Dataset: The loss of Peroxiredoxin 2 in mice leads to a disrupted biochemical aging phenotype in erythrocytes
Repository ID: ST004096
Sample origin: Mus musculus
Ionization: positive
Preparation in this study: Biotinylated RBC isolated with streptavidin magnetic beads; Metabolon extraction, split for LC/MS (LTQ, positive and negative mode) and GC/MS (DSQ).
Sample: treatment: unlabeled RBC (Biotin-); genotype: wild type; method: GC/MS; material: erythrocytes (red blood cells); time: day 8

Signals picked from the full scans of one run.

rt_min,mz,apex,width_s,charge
10.03,130.0,4.2e5,1,-
10.03,301.2,3.7e5,1,-
10.03,103.1,3.6e5,1,1
10.03,131.1,3.6e5,1,-
10.03,149.1,3.5e5,1,1
10.03,224.1,3.4e5,1,-
10.03,217.3,1.9e6,1,-
10.03,216.2,5.6e5,2,-
10.10,257.1,4.4e5,2,1
10.11,73.0,1.6e6,2,-
10.12,142.1,1.8e6,1,1
10.12,174.1,8.6e5,1,1
10.12,147.1,4.6e5,2,-
10.16,73.1,6.2e5,2,-
10.16,157.2,3.8e5,1,-
10.33,73.0,4.5e5,3,-
10.51,73.1,1.6e6,2,1
10.51,147.1,4.1e5,2,1
10.60,92.1,3.0e6,1,1
10.60,91.1,2.8e6,1,-
10.60,246.3,5.2e5,1,1
10.60,133.2,4.2e5,1,-
10.60,57.2,3.6e5,1,-
10.72,154.1,5.0e5,2,-
10.73,155.2,3.5e5,2,-
10.73,146.2,3.1e5,2,-
10.73,73.1,8.3e6,1,1
10.73,174.1,6.1e6,1,1
10.73,317.2,4.5e6,1,1
10.73,128.1,1.9e6,1,-
10.73,156.2,1.8e6,1,1
10.73,230.2,1.7e6,2,1
10.73,147.1,1.4e6,1,1
10.73,200.3,7.1e5,1,-
10.73,86.1,6.7e5,1,-
10.73,100.1,6.6e5,1,-
10.73,72.1,6.6e5,1,-
10.73,173.1,5.8e5,1,-
10.73,59.0,5.3e5,1,1
10.73,129.2,4.9e5,1,-
10.73,130.0,4.7e5,1,-
10.73,316.1,4.5e5,1,-
10.73,228.1,4.5e5,2,-
10.73,88.1,4.2e5,1,1
10.73,218.1,4.2e5,1,-
10.73,146.0,4.1e5,1,-
10.73,131.1,4.0e5,2,-
10.73,115.2,4.0e5,1,-
10.73,172.1,3.7e5,1,-
10.73,214.2,3.5e5,1,-
10.73,316.5,3.5e5,2,-
10.73,114.1,3.1e5,1,-
10.82,218.2,3.7e5,1,1
11.12,217.3,3.2e5,1,1
11.35,73.0,3.2e6,1,-
11.35,117.1,2.3e6,1,1
11.35,75.0,1.9e6,1,1
11.35,313.3,1.8e6,1,1
11.35,145.1,7.9e5,1,-
11.35,129.1,7.6e5,1,-
11.35,132.1,6.9e5,1,-
11.35,74.1,5.7e5,1,-
11.35,55.1,5.3e5,1,-
11.35,131.1,3.4e5,1,-
11.35,69.2,3.2e5,1,-
11.36,72.3,3.1e5,1,-
11.54,73.1,2.2e6,1,1
11.54,305.2,2.1e6,1,1
11.54,217.2,2.0e6,1,1
11.54,147.1,1.4e6,1,1
11.54,318.2,1.0e6,1,1
11.54,191.1,8.2e5,1,-
11.54,204.1,4.7e5,1,-
11.54,319.1,3.2e5,1,-
11.55,207.1,5.4e5,41,-
11.62,92.1,4.4e6,1,1
11.62,91.1,3.5e6,1,-
11.62,274.3,9.2e5,1,1
11.62,57.1,5.4e5,1,1
11.62,133.2,4.2e5,1,1
11.62,105.1,4.0e5,1,-
11.62,55.1,3.7e5,1,-
11.82,75.0,3.3e5,2,-
11.92,299.1,9.3e5,1,1
11.92,73.1,7.6e5,1,1
11.92,211.2,3.6e5,1,1
12.01,299.2,3.6e5,1,1
12.01,211.1,3.3e5,1,-
12.01,73.0,1.6e6,1,-
12.01,147.1,4.9e5,2,1
12.06,75.0,7.7e5,1,1
12.06,117.1,4.9e5,1,1
12.06,129.1,4.4e5,1,1
12.06,339.3,4.2e5,1,1
12.06,55.1,3.4e5,1,-
12.15,73.0,2.1e6,1,1
12.15,117.0,1.3e6,1,1
12.15,75.1,1.1e6,1,1
12.15,341.3,9.0e5,1,1
12.15,129.0,6.1e5,1,-
12.15,145.1,5.4e5,1,1
12.15,132.1,4.9e5,1,-
12.15,55.1,3.4e5,1,-
12.19,73.1,1.5e6,2,-
12.19,116.0,1.2e6,1,-
12.19,144.2,1.1e6,1,-
12.19,174.2,8.6e5,1,1
12.19,156.1,7.1e5,1,-
12.19,160.1,4.6e5,1,1
12.19,172.1,4.3e5,1,-
12.41,92.1,3.8e6,1,1
12.41,91.1,2.7e6,1,-
12.41,302.3,8.5e5,1,1
12.41,133.1,4.3e5,1,-
12.41,55.1,3.2e5,1,-
12.41,71.1,3.1e5,1,-
12.41,57.1,4.1e5,1,1
12.51,73.1,7.8e5,2,-
12.59,75.1,5.5e5,1,1
12.61,72.6,4.4e5,2,-
12.62,258.2,6.4e5,1,1
12.85,73.1,9.5e5,2,-
12.85,245.2,3.8e5,1,-
13.06,92.1,4.3e6,1,1
13.06,91.1,2.7e6,1,-
13.06,330.4,6.9e5,1,-
13.06,57.2,5.2e5,1,1
13.06,55.1,4.4e5,1,-
13.06,133.1,4.2e5,1,-
13.06,105.1,3.0e5,1,-
13.08,206.7,3.6e5,1,-
13.37,73.0,1.0e6,2,-
14.08,206.6,3.2e5,2,-
14.58,206.3,3.3e5,3,-
14.65,133.1,5.4e5,1,-
14.69,341.1,3.7e5,22,-
14.70,374.4,1.9e6,1,1
14.70,464.5,3.8e5,1,1
14.70,449.4,3.4e5,1,-
14.70,280.7,3.1e5,3,-
14.71,131.1,4.5e6,2,-
14.71,333.4,2.3e6,1,1
14.71,359.4,1.9e6,1,1
14.71,373.4,1.3e6,1,-
14.71,76.1,1.2e6,2,-
14.71,125.1,1.2e6,2,-
14.71,151.2,1.1e6,2,-
14.71,165.2,8.5e5,2,-
14.71,164.2,8.0e5,2,-
14.71,150.2,7.8e5,2,-
14.71,126.2,7.3e5,2,-
14.71,124.1,7.3e5,2,-
14.71,332.4,7.2e5,2,-
14.71,221.3,6.7e5,2,1
14.71,261.3,6.6e5,2,1
14.71,139.2,6.4e5,2,-
14.71,113.1,6.2e5,2,-
14.71,166.2,6.1e5,2,-
14.71,218.3,5.6e5,2,-
14.71,220.3,4.9e5,2,-
14.71,358.5,4.9e5,2,-
14.71,153.2,4.8e5,2,-
14.71,167.2,4.7e5,2,-
14.71,99.1,4.0e5,2,-
14.71,152.2,3.9e5,2,-
14.71,190.2,3.6e5,2,-
14.71,178.2,3.3e5,2,-
14.71,192.2,3.0e5,2,-
14.71,260.3,6.0e5,2,-
14.71,138.2,4.8e5,2,-
14.71,98.1,3.8e5,2,-
14.71,112.1,3.6e5,2,-
14.72,72.1,1.2e6,1,-
14.72,205.2,8.1e5,2,-
14.72,136.2,6.8e5,2,-
14.72,245.4,6.1e5,2,-
14.72,325.2,4.6e5,2,-
14.72,326.0,4.6e5,2,-
14.72,204.2,3.8e5,2,-
14.72,129.1,2.1e7,1,1
14.72,329.3,1.4e7,1,1
14.72,73.0,1.4e7,2,1
14.72,75.0,8.0e6,1,-
14.72,368.4,7.0e6,1,1
14.72,95.1,5.8e6,2,1
14.72,119.1,5.5e6,1,-
14.72,121.1,5.3e6,1,-
14.72,57.1,5.2e6,1,1
14.72,353.4,5.0e6,1,1
14.72,81.1,4.9e6,1,-
14.72,55.1,4.8e6,1,-
14.72,145.1,4.7e6,1,-
14.72,107.1,4.5e6,1,-
14.72,69.1,4.1e6,1,-
14.72,328.3,4.0e6,1,-
14.72,71.1,3.8e6,1,-
14.72,105.1,3.7e6,1,-
14.72,147.1,3.6e6,1,-
14.72,93.1,3.4e6,1,-
14.72,133.1,3.4e6,1,-
